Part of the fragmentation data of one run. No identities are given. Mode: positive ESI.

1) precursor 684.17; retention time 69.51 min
strong (>30%): 157.1223 175.1328 233.1744 359.0281 389.2506 447.2923 505.3334 563.3769 621.4181 679.4594

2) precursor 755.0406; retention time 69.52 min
strong (>30%): 115.0756 117.0912 175.1328 389.2506 447.2921 505.3337 563.3759 621.4183 679.4596
medium (5-30%): 737.5005

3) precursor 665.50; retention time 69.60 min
strong (>30%): 175.1329 359.0281 439.2028 495.2654 496.2680
medium (5-30%): 157.1223 233.1744 447.2918 563.3759 621.4195

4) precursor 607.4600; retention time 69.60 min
strong (>30%): 133.0860 157.1222 175.1329 233.1745 389.2512 447.2920 505.3345 563.3765
medium (5-30%): 177.1121 217.1048

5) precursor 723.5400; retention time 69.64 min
strong (>30%): 157.1222 175.1328 233.1743 389.2502 447.2920 505.3341 563.3762 621.4172 679.4595 721.4730

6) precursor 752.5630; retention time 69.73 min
strong (>30%): 115.0756 117.0912 175.1328
medium (5-30%): 108.0861 157.1221 227.2002 233.1742 447.2920 505.3342 563.3757

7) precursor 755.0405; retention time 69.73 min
strong (>30%): 115.0755 117.0911 175.1327 389.2500 447.2920 505.3337 563.3759 621.4174 679.4594 737.5001

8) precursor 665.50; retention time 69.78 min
strong (>30%): 175.1328 233.1742 389.2503 447.2923 495.2648 496.2666 505.3340 563.3762 621.4177 663.4535

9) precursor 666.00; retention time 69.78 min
strong (>30%): 157.1223 175.1327 359.0277 389.2502 447.2919 495.2653 496.2682 505.3342 563.3757 621.4178

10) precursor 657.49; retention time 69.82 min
strong (>30%): 157.1222 175.1328 227.2003 233.1745 505.3338 563.3762 621.4183
medium (5-30%): 176.1363 389.2508 447.2919

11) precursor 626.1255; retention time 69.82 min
strong (>30%): 227.2003
medium (5-30%): 149.0232 157.1223 175.1328 233.1745 389.2503 447.2921 505.3350 563.3754 621.4187

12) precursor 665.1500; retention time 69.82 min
strong (>30%): 157.1222 175.1328 233.1740 439.2024 447.2919 495.2650 496.2673 505.3331 563.3757 621.4178

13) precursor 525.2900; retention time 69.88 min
strong (>30%): 525.2855
medium (5-30%): 227.2003 407.8166 420.8081 422.8030 425.8269
weak (<5%): 408.8169 426.8276 443.8373 481.8162

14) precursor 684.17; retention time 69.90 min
strong (>30%): 175.1329 359.0270 389.2508 409.2671 438.2858 447.2921 505.3331 563.3773 621.4178 679.4594

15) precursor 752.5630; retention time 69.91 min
strong (>30%): 115.0756 117.0912 175.1328
medium (5-30%): 108.0860 157.1222 227.2003 233.1743 447.2926 505.3337 621.4187

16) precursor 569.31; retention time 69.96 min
strong (>30%): 422.8029 569.3140
medium (5-30%): 227.2004 377.8053 423.8042
weak (<5%): 395.8162 404.7915 420.8076 467.7995 485.8111

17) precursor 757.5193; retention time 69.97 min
strong (>30%): 757.5172
medium (5-30%): 117.0911
weak (<5%): 115.0755 175.1327 389.2504 447.2921 505.3336 563.3759 621.4171 728.4949

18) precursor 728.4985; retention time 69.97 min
strong (>30%): 728.4957
medium (5-30%): 115.0756 117.0912 149.0232 175.1327 725.8291 726.1635 726.4979
weak (<5%): 447.2921 505.3344

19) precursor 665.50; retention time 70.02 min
strong (>30%): 175.1327 359.0276 389.2502 439.2025 447.2919 495.2647 496.2666 505.3338 563.3756 621.4169

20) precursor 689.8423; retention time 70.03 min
strong (>30%): 157.1222 175.1328 233.1743
medium (5-30%): 447.2922 505.3333 563.3752 621.4180 679.4600 687.4678 687.8024

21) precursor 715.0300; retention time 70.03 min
strong (>30%): 157.1223 175.1328 227.2003 233.1745
medium (5-30%): 389.2509 447.2923 505.3337 563.3764 621.4178 679.4603

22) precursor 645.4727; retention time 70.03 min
strong (>30%): 157.1223 175.1328 233.1744 389.2502 438.2864 447.2919 467.3078 505.3336 563.3759 621.4174

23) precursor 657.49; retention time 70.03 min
strong (>30%): 157.1222 175.1327 227.2003 233.1744 447.2923
medium (5-30%): 389.2497 505.3340 563.3761 621.4181 655.3300

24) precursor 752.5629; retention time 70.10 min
strong (>30%): 115.0756 117.0912 175.1328
medium (5-30%): 108.0860 157.1222 227.2005 233.1742 447.2926 505.3339 621.4181

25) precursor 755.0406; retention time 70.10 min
strong (>30%): 115.0756 117.0912 175.1328 389.2505 447.2924 505.3337 563.3757 621.4182
medium (5-30%): 679.4592 737.5001

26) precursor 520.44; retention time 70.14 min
strong (>30%): 130.1591 299.0614
medium (5-30%): 131.1625 133.0859 149.0448 167.0554 225.0427 300.0618 301.0589 344.9760

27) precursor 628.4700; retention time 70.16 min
strong (>30%): 227.2004
medium (5-30%): 149.0233 175.1329 228.2038 422.8034 447.2923
weak (<5%): 157.1224 389.2503 505.3343 621.4186

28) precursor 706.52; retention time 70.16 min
strong (>30%): 227.2003 233.1742 389.2507 447.2925 467.3077 495.2635 505.3338 563.3760 621.4182 679.4599

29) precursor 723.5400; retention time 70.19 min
strong (>30%): 157.1223 175.1329 233.1747 389.2505 447.2925 505.3340 563.3769 621.4178 679.4598 721.4736

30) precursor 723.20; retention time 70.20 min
strong (>30%): 157.1222 175.1328 233.1747 447.2927 495.2649 505.3329 563.3760 621.4177 679.4592 721.4768

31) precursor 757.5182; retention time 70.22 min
strong (>30%): 757.5172
medium (5-30%): 115.0756 117.0912 175.1328 447.2928 505.3340 563.3760 621.4185 679.4596
weak (<5%): 389.2501

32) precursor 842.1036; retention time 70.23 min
strong (>30%): 117.0913 175.1328 389.2502 447.2921 505.3341 563.3763 621.4185 679.4601 737.5023 795.5422

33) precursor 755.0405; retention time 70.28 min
strong (>30%): 115.0756 117.0912 175.1328 389.2503 447.2921 505.3339 563.3755 621.4174 679.4593
medium (5-30%): 737.5003

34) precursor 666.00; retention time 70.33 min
strong (>30%): 157.1222 175.1328 359.0277 389.2499 447.2923 495.2652 496.2684 505.3340 563.3752 621.4178

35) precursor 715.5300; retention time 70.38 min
strong (>30%): 175.1327 227.2002
medium (5-30%): 157.1221 228.2037 233.1745 447.2925 505.3336 563.3754 621.4166 679.4603

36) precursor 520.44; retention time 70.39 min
strong (>30%): 130.1591 299.0613
medium (5-30%): 131.1625 133.0859 149.0448 167.0554 225.0428 300.0618 301.0591 344.9758

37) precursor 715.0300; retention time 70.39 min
strong (>30%): 175.1328 227.2002
medium (5-30%): 157.1223 233.1743 389.2509 447.2917 505.3348 563.3764 621.4171 679.4616

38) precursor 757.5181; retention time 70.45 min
strong (>30%): 757.5171
medium (5-30%): 115.0756 117.0912
weak (<5%): 175.1328 389.2503 447.2922 505.3335 563.3763 621.4169 679.4583

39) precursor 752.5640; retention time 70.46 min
strong (>30%): 115.0756 117.0912 175.1328
medium (5-30%): 157.1222 447.2923 505.3343 563.3762 621.4178 679.4594 737.5010

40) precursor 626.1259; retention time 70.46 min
strong (>30%): 227.2002
medium (5-30%): 149.0233 157.1221 175.1327 233.1739 389.2505 447.2918 505.3348 563.3752 621.4175

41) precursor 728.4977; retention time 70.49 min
strong (>30%): 728.4958
medium (5-30%): 725.8292 726.1635 726.4976
weak (<5%): 115.0755 117.0912 149.0231 447.2918 699.4749 726.8318

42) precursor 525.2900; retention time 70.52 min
strong (>30%): 525.2877
medium (5-30%): 227.2003 420.8081 422.8030 425.8269
weak (<5%): 407.8165 413.2656 426.8278 443.8377 481.8162

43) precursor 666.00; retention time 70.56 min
strong (>30%): 175.1328 233.1742 359.0277 389.2504 447.2924 495.2653 496.2673 505.3341 563.3762 621.4180

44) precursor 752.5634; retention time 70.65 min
strong (>30%): 115.0756 117.0912 175.1327
medium (5-30%): 108.0860 157.1222 227.2002 233.1741 447.2922 505.3335 563.3757

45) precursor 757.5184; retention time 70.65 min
strong (>30%): 757.5172
medium (5-30%): 115.0756 117.0912 175.1328
weak (<5%): 389.2507 447.2923 505.3328 563.3756 621.4163 737.5023

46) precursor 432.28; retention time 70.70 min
strong (>30%): 133.0859
medium (5-30%): 90.0635 98.9846 130.1591 134.0892 149.0233 177.1120
weak (<5%): 119.0858 131.0704 144.1746

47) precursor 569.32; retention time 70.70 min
strong (>30%): 422.8031 569.3141
medium (5-30%): 175.1328 227.2004 377.8055 395.8162 420.8077 423.8043 485.8122
weak (<5%): 404.7920

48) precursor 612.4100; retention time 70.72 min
strong (>30%): 612.4125
medium (5-30%): 227.2002
weak (<5%): 175.1328 285.0095 355.0695 389.2504 447.2923 505.3344 563.3766 610.0807

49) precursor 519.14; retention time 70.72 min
strong (>30%): 130.1591
medium (5-30%): 131.1625 133.0859 167.0554 177.1120 299.0613 300.0619 344.9758
weak (<5%): 149.0448

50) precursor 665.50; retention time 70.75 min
strong (>30%): 175.1328 389.2503 439.2030 447.2925 495.2652 496.2675 505.3339 563.3760 621.4184 663.4515

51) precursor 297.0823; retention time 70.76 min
strong (>30%): 130.1591
medium (5-30%): 131.1625 144.1746

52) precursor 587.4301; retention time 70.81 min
strong (>30%): 175.1329 227.2004 228.2039 313.2733 389.2518 413.2658 422.8027 447.2925 505.3342 563.3751

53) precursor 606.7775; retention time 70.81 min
strong (>30%): 133.0859 157.1223 175.1328 233.1745 389.2503 438.2868 447.2927 467.3079 505.3341 563.3766

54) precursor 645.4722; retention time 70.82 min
strong (>30%): 157.1220 175.1328 233.1744 389.2503 438.2853 447.2931 505.3339 563.3749 621.4182
medium (5-30%): 622.4225

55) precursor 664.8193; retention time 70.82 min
strong (>30%): 175.1327 389.2500 409.2655 438.2868 447.2920 467.3076 495.2644 505.3339 563.3760 621.4174

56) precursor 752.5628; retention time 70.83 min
strong (>30%): 115.0756 117.0912 175.1328
medium (5-30%): 157.1222 389.2507 447.2925 505.3340 563.3757 621.4172 737.5010

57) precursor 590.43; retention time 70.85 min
strong (>30%): 172.0941 389.2522 409.2655 413.2652 438.2866 447.2920 496.3294 505.3334 554.3713 563.3762

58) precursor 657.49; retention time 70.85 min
strong (>30%): 157.1222 175.1328 227.2002 233.1744 389.2503 447.2921 505.3340 563.3756 621.4174 655.3312

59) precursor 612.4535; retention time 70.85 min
strong (>30%): 227.2001 313.2723 389.2500 447.2921 505.3331 610.0775
medium (5-30%): 175.1330 285.0096 579.5344 610.4156

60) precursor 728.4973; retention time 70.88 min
strong (>30%): 117.0912 728.4954
medium (5-30%): 108.0860 115.0756 149.0232 157.1221 175.1326 447.2919 505.3341 726.1630

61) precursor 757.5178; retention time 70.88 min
strong (>30%): 757.5172
medium (5-30%): 115.0756 117.0912 175.1329 447.2935 505.3343 563.3760 679.4577
weak (<5%): 621.4202 737.4990

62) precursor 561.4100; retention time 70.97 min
strong (>30%): 171.0990 172.0941
medium (5-30%): 117.0912 157.1223 173.0782 175.0752 175.1328 301.1404 413.2655 423.8345

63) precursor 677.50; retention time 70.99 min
strong (>30%): 175.1327 389.2504 447.2921 467.3081 496.3283 505.3330 563.3762 621.4176 641.4329 641.9351

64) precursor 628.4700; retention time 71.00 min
strong (>30%): 227.2003
medium (5-30%): 149.0234 175.1328 228.2037 389.2499 422.8026 447.2917 505.3340 621.4181
weak (<5%): 563.3766

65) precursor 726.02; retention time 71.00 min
strong (>30%): 175.1327 389.2502 447.2921 505.3336 563.3760 621.4176 679.4597 680.4623 724.2455 724.4952

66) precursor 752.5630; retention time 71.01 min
strong (>30%): 115.0756 117.0912 175.1327
medium (5-30%): 157.1222 447.2922 505.3340 563.3759 621.4175 679.4591 737.5010

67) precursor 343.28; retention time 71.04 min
strong (>30%): 89.0603 133.0860
medium (5-30%): 98.9846 177.1121 183.1356
weak (<5%): 87.0447 90.0636 134.0893 174.9921 327.2009

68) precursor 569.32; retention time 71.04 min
strong (>30%): 422.8032 569.3141
medium (5-30%): 227.2004 364.7974 377.8055 395.8162 404.7917 420.8083 423.8042 485.8117

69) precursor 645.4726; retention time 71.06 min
strong (>30%): 157.1222 175.1328 233.1743 389.2506 447.2922 505.3341 563.3762 621.4178
medium (5-30%): 438.2870 467.3087

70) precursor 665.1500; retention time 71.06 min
strong (>30%): 157.1222 175.1329 233.1742 389.2502 447.2923 495.2653 496.2675 505.3345 563.3766 621.4175

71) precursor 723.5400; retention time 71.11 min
strong (>30%): 389.2504 438.2868 447.2922 467.3074 496.3289 505.3341 563.3761 621.4172 679.4596 721.4747

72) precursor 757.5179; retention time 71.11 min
strong (>30%): 757.5172
weak (<5%): 117.0912 389.2506 447.2923 505.3338 563.3764 621.4171 679.4598 728.4963 728.9988

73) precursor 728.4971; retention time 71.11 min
strong (>30%): 728.4960
medium (5-30%): 725.8293 726.1639 726.4979
weak (<5%): 117.0912 389.2501 505.3339 699.4753 699.9766 726.8318

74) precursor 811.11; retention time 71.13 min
strong (>30%): 175.1328 233.1738 389.2502 447.2921 505.3340 563.3766 621.4181 679.4589 737.5016 795.5433

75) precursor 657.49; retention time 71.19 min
strong (>30%): 157.1223 175.1329 227.2003 389.2504 447.2927 505.3343 563.3765 621.4178 655.3315
medium (5-30%): 233.1744

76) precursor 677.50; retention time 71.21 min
strong (>30%): 157.1223 175.1328 233.1747 447.2927 563.3777 621.4167
medium (5-30%): 389.2509 467.3115 505.3338 675.5094

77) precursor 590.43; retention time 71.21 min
strong (>30%): 172.0941 175.1331 291.2329 389.2511 413.2656 414.2686 422.8029 441.2971 447.2921 588.4529

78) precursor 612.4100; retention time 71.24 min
strong (>30%): 612.4127
medium (5-30%): 610.0799
weak (<5%): 175.1328 227.2002 389.2505 447.2920 505.3331 563.3738 609.7458 610.4140

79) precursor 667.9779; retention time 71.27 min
strong (>30%): 115.0755 117.0912 175.1328 389.2503 447.2921 505.3337 563.3757 621.4183
medium (5-30%): 313.1977 331.2087

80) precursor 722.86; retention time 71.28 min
strong (>30%): 175.1328 389.2502 409.2659 447.2925 467.3074 496.3295 505.3334 563.3755 621.4173 679.4594

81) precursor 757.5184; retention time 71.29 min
strong (>30%): 757.5173
medium (5-30%): 115.0755 117.0911 389.2499 447.2906
weak (<5%): 175.1332 505.3345 563.3788 679.4601 737.5001

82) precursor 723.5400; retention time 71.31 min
strong (>30%): 157.1223 175.1328 233.1745 389.2505 447.2923 505.3339 563.3762 621.4174 679.4597 721.4735

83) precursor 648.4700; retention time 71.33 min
strong (>30%): 157.1223 175.1328 233.1743
medium (5-30%): 347.1762 389.2499 441.2905 447.2918 505.3341 563.3774 621.4188

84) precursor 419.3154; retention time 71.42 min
strong (>30%): 57.0707 71.0863 85.1018 149.0233
medium (5-30%): 89.0602 121.0650 130.1591 150.0266
weak (<5%): 72.0896 129.0183

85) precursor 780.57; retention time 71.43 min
strong (>30%): 175.1329 438.2872 447.2925 467.3085 496.3292 505.3342 563.3760 621.4184 679.4603 737.5015

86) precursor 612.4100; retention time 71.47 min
strong (>30%): 612.4127
weak (<5%): 175.1327 227.2003 389.2500 447.2920 505.3330 563.3760 609.7462 610.0808 610.4131

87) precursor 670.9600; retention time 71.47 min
strong (>30%): 227.2003 670.9561
medium (5-30%): 175.1328
weak (<5%): 228.2043 285.0096 355.0707 389.2515 447.2928 505.3338 563.3753

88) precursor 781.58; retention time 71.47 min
strong (>30%): 175.1328 233.1744 389.2504 393.2969 447.2923 505.3341 563.3757 621.4176 679.4590 737.5009

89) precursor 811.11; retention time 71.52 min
strong (>30%): 175.1328 233.1744 389.2509 447.2923 505.3342 563.3757 621.4179 679.4586 737.5016 795.5440

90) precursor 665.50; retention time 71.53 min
strong (>30%): 157.1223 175.1328 389.2504 439.2018 447.2923 495.2651 496.2673 505.3336 563.3769 621.4182

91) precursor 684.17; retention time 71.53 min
strong (>30%): 157.1222 175.1328 233.1743 389.2504 438.2866 447.2923 505.3339 563.3757 621.4174 679.4598

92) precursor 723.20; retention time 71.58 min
strong (>30%): 157.1222 175.1329 233.1745 389.2501 447.2924 505.3351 563.3757 621.4180 679.4596 721.4777

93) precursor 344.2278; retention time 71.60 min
strong (>30%): 89.0603 98.9847 133.0861
medium (5-30%): 174.9922
weak (<5%): 87.0446 90.0636 177.1123

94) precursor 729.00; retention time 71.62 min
strong (>30%): 728.9976
medium (5-30%): 175.1328 727.4614
weak (<5%): 233.1746 447.2923 505.3340 563.3755 621.4182 679.4595 726.4991

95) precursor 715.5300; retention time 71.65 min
strong (>30%): 175.1328 227.2003
medium (5-30%): 157.1224 228.2040 233.1745 447.2917 505.3340 563.3770 621.4188 679.4592

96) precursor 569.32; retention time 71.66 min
strong (>30%): 422.8032 569.3141
medium (5-30%): 227.2004 377.8053 395.8163 420.8079 423.8040 485.8115
weak (<5%): 404.7913 467.7995

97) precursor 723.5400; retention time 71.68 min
strong (>30%): 175.1328 389.2502 438.2870 447.2923 467.3077 505.3339 563.3761 621.4178 679.4594 721.4751

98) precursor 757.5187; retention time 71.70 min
strong (>30%): 757.5168
medium (5-30%): 115.0756 117.0912 157.1225 175.1327 447.2917 505.3350 563.3765 621.4181 679.4595

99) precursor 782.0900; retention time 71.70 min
strong (>30%): 175.1329 233.1738 389.2491 393.2964 447.2893 505.3350 563.3782 621.4178 679.4580 737.5026

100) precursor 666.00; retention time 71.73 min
strong (>30%): 157.1225 175.1328 233.1743 359.0281 389.2500 447.2922 495.2643 505.3339 563.3775 621.4166

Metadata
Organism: Theonella swinhoei
Instrument: Q Exactive
Preparation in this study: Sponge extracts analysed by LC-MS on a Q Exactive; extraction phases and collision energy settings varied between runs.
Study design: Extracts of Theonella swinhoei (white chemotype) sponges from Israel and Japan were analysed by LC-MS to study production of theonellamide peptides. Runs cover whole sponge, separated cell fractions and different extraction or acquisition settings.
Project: Theonella swinhoei (white chemotype)
Repository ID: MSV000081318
